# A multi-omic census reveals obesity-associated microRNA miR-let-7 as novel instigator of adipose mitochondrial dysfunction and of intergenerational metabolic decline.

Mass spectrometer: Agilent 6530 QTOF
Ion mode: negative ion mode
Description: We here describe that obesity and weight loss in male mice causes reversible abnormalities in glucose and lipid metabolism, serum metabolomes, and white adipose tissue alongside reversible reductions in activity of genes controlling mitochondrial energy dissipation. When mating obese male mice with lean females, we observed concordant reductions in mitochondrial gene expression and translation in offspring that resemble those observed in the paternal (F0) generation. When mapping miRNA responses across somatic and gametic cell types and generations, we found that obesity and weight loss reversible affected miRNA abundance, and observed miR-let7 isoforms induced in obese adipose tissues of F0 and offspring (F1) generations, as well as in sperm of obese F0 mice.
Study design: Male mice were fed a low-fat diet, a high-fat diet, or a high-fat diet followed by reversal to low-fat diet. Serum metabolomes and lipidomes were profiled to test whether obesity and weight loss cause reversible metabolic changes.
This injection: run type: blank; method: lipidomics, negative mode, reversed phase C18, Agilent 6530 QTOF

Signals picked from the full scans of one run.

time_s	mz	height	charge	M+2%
639	146.975	1.1e3	-	-
639	195.994	1.1e3	-	-
639	102.934	1.0e3	-	-
639	798.042	1.0e3	-	-
639	456.023	9.8e2	-	-
639	379.098	9.2e2	-	-
640	401.134	1.2e3	-	-
640	822.791	1.1e3	-	-
640	142.119	1.1e3	-	-
640	693.009	9.3e2	-	-
640	731.009	1.5e3	-	-
640	920.865	1.5e3	1	-
640	471.029	1.4e3	-	-
640	269.241	1.2e3	-	-
640	284.992	1.1e3	-	-
640	308.003	1.1e3	-	-
640	875.000	9.9e2	-	-
641	202.038	1.4e3	-	-
641	383.014	1.2e3	-	-
641	839.024	1.2e3	-	-
641	212.103	1.2e3	-	-
641	423.002	1.1e3	-	-
641	254.220	9.8e2	-	-
641	568.994	9.3e2	-	-
641	808.975	9.3e2	-	-
641	520.910	1.7e3	-	-
641	656.887	1.5e3	-	-
641	219.008	1.4e3	-	-
641	777.615	1.2e3	-	-
641	255.014	1.1e3	-	-
641	261.138	1.0e3	-	-
641	769.002	1.0e3	-	-
642	946.890	9.9e2	-	-
642	210.038	1.0e3	-	-
642	198.037	9.2e2	-	-
643	297.084	1.6e3	-	-
643	238.999	1.6e3	-	-
643	611.016	1.2e3	-	-
643	472.010	1.1e3	-	-
643	529.012	1.3e3	-	-
643	367.001	1.2e3	-	-
643	644.978	9.6e2	-	-
643	417.320	9.0e2	-	-
644	226.980	1.1e3	-	-
644	464.130	1.1e3	-	-
644	319.232	1.0e3	-	-
644	303.001	1.6e3	-	-
644	687.010	1.5e3	-	-
644	489.287	1.2e3	-	-
644	487.309	9.5e2	-	-
644	941.001	9.4e2	-	-
645	325.183	1.1e3	-	-
645	347.148	1.0e3	-	-
645	554.005	9.5e2	-	-
645	467.010	9.4e2	-	-
645	381.231	9.3e2	-	-
646	284.269	1.2e3	-	-
646	1080.966	9.4e2	-	-
646	221.001	1.7e3	-	-
646	581.024	1.2e3	-	-
646	242.067	9.7e2	-	-
646	958.982	9.4e2	-	-
647	499.170	1.6e3	-	-
647	212.098	1.1e3	-	-
647	423.133	1.4e3	-	-
647	309.181	1.4e3	-	-
647	367.359	9.2e2	-	-
648	375.182	1.3e3	-	-
648	138.024	1.1e3	-	-
648	182.990	9.9e2	-	-
649	225.994	1.3e3	-	-
649	160.060	1.2e3	-	-
649	238.998	1.4e3	-	-
649	234.978	1.4e3	-	-
649	650.995	9.6e2	-	-
650	157.123	1.6e3	-	-
650	465.015	1.3e3	-	-
650	813.010	1.2e3	-	-
650	489.285	1.2e3	-	-
650	379.088	9.8e2	-	-
650	430.157	9.7e2	-	-
650	612.313	9.5e2	-	-
650	382.137	9.4e2	-	-
650	195.083	1.4e3	-	-
650	469.207	1.4e3	-	-
650	241.217	1.1e3	-	-
650	157.085	1.0e3	-	-
651	221.002	1.5e3	-	-
651	174.006	1.2e3	-	-
651	337.229	1.1e3	-	-
651	934.880	9.9e2	1	-
651	378.101	9.4e2	-	-
651	786.008	9.4e2	-	-
651	770.993	9.2e2	-	-
651	467.003	9.1e2	-	-
651	456.023	9.1e2	-	-
652	282.975	1.6e3	-	-
652	961.037	1.2e3	-	-
652	239.005	1.5e3	-	-
652	724.997	1.4e3	-	-
652	635.023	1.2e3	-	-
652	325.187	1.1e3	-	-
652	156.027	9.9e2	-	-
653	341.114	1.5e3	-	-
653	138.022	1.2e3	-	-
653	192.961	1.1e3	-	-
653	385.004	1.0e3	-	-
653	401.136	1.3e3	-	-
653	489.293	1.1e3	-	-
653	142.119	1.1e3	-	-
653	808.977	1.0e3	-	-
653	156.032	9.8e2	-	-
653	547.016	9.7e2	-	-
654	352.212	1.5e3	-	-
654	769.001	1.2e3	-	-
654	269.246	1.2e3	-	-
654	195.994	1.2e3	-	-
654	469.200	1.4e3	-	-
654	693.003	1.0e3	-	-
655	423.137	1.2e3	-	-
655	403.119	1.2e3	-	-
655	990.990	9.1e2	-	-
655	421.163	1.3e3	-	-
655	483.133	1.1e3	-	-
655	271.091	9.4e2	-	-
656	202.037	1.5e3	-	-
656	629.019	1.1e3	-	-
656	198.042	1.0e3	-	-
656	894.988	1.0e3	-	-
656	469.276	9.6e2	-	-
656	299.147	1.5e3	-	-
656	774.998	9.7e2	-	-
657	520.958	1.5e3	-	-
657	663.022	1.2e3	-	-
657	827.004	1.2e3	-	-
657	554.011	1.1e3	-	-
657	711.011	1.1e3	-	-
657	160.058	1.1e3	-	-
657	745.005	1.4e3	-	-
657	466.314	1.4e3	-	-
657	792.027	1.3e3	-	-
657	383.013	1.3e3	-	-
658	171.100	1.7e3	-	-
658	225.998	1.4e3	-	-
658	949.002	1.2e3	-	-
658	382.134	1.2e3	-	-
658	216.936	1.1e3	-	-
658	481.164	9.7e2	-	-
658	297.151	1.0e3	-	-
659	156.027	1.0e3	-	-
659	155.029	1.7e3	-	-
659	839.021	1.2e3	-	-
659	241.217	1.1e3	-	-
659	285.026	1.1e3	-	-
659	157.084	1.1e3	-	-
659	650.997	9.6e2	-	-
660	379.086	1.2e3	-	-
660	337.230	1.0e3	-	-
660	161.045	1.0e3	-	-
660	182.991	9.8e2	-	-
660	385.003	9.1e2	-	-
660	179.059	1.7e3	-	-
660	219.006	1.7e3	-	-
660	581.026	1.3e3	-	-
660	611.013	1.3e3	-	-
660	297.246	1.2e3	-	-
660	635.023	1.0e3	-	-
660	827.009	1.0e3	-	-
660	139.008	1.0e3	-	-
660	255.012	9.6e2	-	-
660	102.934	9.4e2	-	-
660	949.906	9.2e2	-	-
661	274.966	1.2e3	-	-
661	242.068	1.0e3	-	-
661	341.116	1.6e3	-	-
661	181.072	1.2e3	-	-
661	226.982	1.1e3	-	-
661	622.005	1.1e3	-	-
662	297.085	1.7e3	-	-
662	736.992	1.0e3	-	-
662	948.900	1.2e3	-	-
662	481.170	1.0e3	-	-
662	292.024	1.0e3	-	-
662	493.022	9.4e2	-	-
662	241.094	9.2e2	-	-
663	240.983	1.4e3	-	-
663	1079.980	1.3e3	-	-
663	814.993	9.9e2	-	-
663	374.020	1.1e3	-	-
664	226.001	1.2e3	-	-
664	169.062	9.7e2	-	-
664	657.012	9.4e2	-	-
664	454.119	1.4e3	-	-
664	234.978	1.3e3	-	-
664	269.242	1.2e3	-	-
664	325.183	1.2e3	-	-
664	644.978	1.0e3	-	-
664	657.023	9.7e2	-	-
665	373.202	1.3e3	-	-
665	381.227	1.1e3	-	-
